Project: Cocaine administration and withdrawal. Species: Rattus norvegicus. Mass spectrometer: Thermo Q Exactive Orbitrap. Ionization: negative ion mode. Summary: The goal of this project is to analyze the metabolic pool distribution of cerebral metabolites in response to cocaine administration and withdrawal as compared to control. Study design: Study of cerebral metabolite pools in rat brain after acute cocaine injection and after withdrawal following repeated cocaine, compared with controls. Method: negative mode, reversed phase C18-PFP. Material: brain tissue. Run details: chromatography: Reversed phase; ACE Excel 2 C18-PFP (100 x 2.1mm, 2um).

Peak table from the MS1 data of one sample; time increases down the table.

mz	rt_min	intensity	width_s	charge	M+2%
859.3	2.17	3.0e4	4	-	-
275.1	2.17	2.8e4	2	-	-
253.1	2.17	2.0e4	2	-	-
858.3	2.17	1.8e4	2	-	-
596.2	2.17	1.6e4	2	-	-
761.1	2.17	1.2e4	2	1	-
879.3	2.17	1.2e4	2	1	-
751.4	2.17	1.1e4	3	-	-
121.0	2.17	9.5e3	6	-	-
728.0	2.17	9.1e3	2	-	-
455.2	2.17	8.7e3	2	-	-
605.0	2.17	7.7e3	4	-	-
665.2	2.17	7.7e3	3	1	-
827.1	2.17	7.1e3	4	-	-
254.1	2.17	5.9e3	2	-	-
657.9	2.17	5.9e3	2	-	-
647.2	2.18	2.6e4	3	-	-
438.2	2.18	1.8e4	2	-	-
335.2	2.18	1.7e4	2	-	-
603.5	2.18	1.6e4	2	-	-
588.2	2.18	1.6e4	3	-	-
314.2	2.18	1.4e4	2	-	-
727.0	2.18	1.2e4	2	-	-
589.2	2.18	1.1e4	1	-	-
231.2	2.18	1.1e4	2	-	-
316.3	2.18	9.4e3	3	-	-
805.0	2.18	7.5e3	2	-	-
670.3	2.18	7.4e3	4	-	-
828.1	2.18	7.2e3	3	1	-
854.3	2.18	6.8e3	2	-	-
664.2	2.18	6.6e3	4	-	-
559.6	2.18	6.5e3	3	-	-
437.3	2.18	6.5e3	2	-	-
663.1	2.18	6.4e3	2	-	-
305.1	2.18	6.0e3	2	-	-
434.2	2.19	3.1e4	2	1	10
706.0	2.19	2.8e4	2	1	-
548.3	2.19	2.2e4	2	-	-
646.5	2.19	1.5e4	2	-	-
849.0	2.19	1.3e4	3	1	-
641.3	2.19	1.3e4	1	-	-
302.2	2.19	1.0e4	3	-	-
433.2	2.19	1.0e4	2	-	-
306.1	2.19	9.3e3	2	-	-
529.3	2.19	8.6e3	4	-	-
312.1	2.19	8.5e3	2	-	-
279.1	2.19	8.3e3	2	-	-
578.3	2.19	7.4e3	3	-	-
702.6	2.19	7.2e3	2	-	-
680.1	2.19	7.1e3	2	1	-
533.3	2.19	6.9e3	5	-	-
463.1	2.19	6.5e3	3	-	-
614.0	2.19	6.4e3	2	-	-
372.2	2.19	6.3e3	5	-	-
668.1	2.19	6.1e3	5	-	-
315.2	2.19	6.0e3	4	-	-
559.2	2.19	5.4e3	6	-	-
340.1	2.19	2.7e4	2	-	-
568.3	2.19	2.5e4	3	-	-
410.2	2.19	2.0e4	2	-	-
349.2	2.19	1.7e4	4	-	-
560.2	2.19	1.6e4	3	-	-
873.1	2.19	1.4e4	2	-	-
637.3	2.19	1.4e4	2	-	-
341.1	2.19	1.3e4	2	1	-
116.1	2.19	1.2e4	2	-	-
631.0	2.19	1.1e4	3	-	-
324.3	2.19	1.1e4	3	-	-
884.4	2.19	1.1e4	3	1	-
610.4	2.19	1.1e4	2	-	-
869.1	2.19	8.1e3	2	-	-
161.1	2.19	7.6e3	4	-	-
350.3	2.19	7.2e3	4	-	-
527.2	2.19	6.7e3	5	-	-
384.1	2.19	6.7e3	2	-	-
843.1	2.19	6.7e3	2	-	-
656.2	2.19	6.7e3	3	-	-
197.1	2.19	6.7e3	6	-	-
453.1	2.19	6.6e3	2	-	-
354.1	2.19	6.2e3	2	-	-
994.3	2.19	5.5e3	8	-	-
556.3	2.19	5.4e3	4	-	-
630.7	2.20	2.0e4	2	-	-
339.3	2.20	1.8e4	2	-	-
864.3	2.20	1.1e4	3	-	-
445.2	2.20	1.1e4	3	-	-
336.2	2.20	1.0e4	2	-	-
973.9	2.20	9.6e3	2	-	-
845.2	2.20	8.4e3	2	-	-
467.2	2.20	7.5e3	3	-	-
672.1	2.20	7.3e3	2	1	-
174.1	2.20	6.7e3	2	-	-
97.0	2.20	6.7e3	5	-	-
473.2	2.20	6.3e3	4	-	-
502.4	2.20	6.2e3	2	-	-
162.1	2.20	6.0e3	2	-	-
286.2	2.20	5.6e3	4	-	-
385.1	2.20	5.6e3	2	-	-
905.9	2.20	5.5e3	4	-	-
244.2	2.20	5.4e3	4	-	-
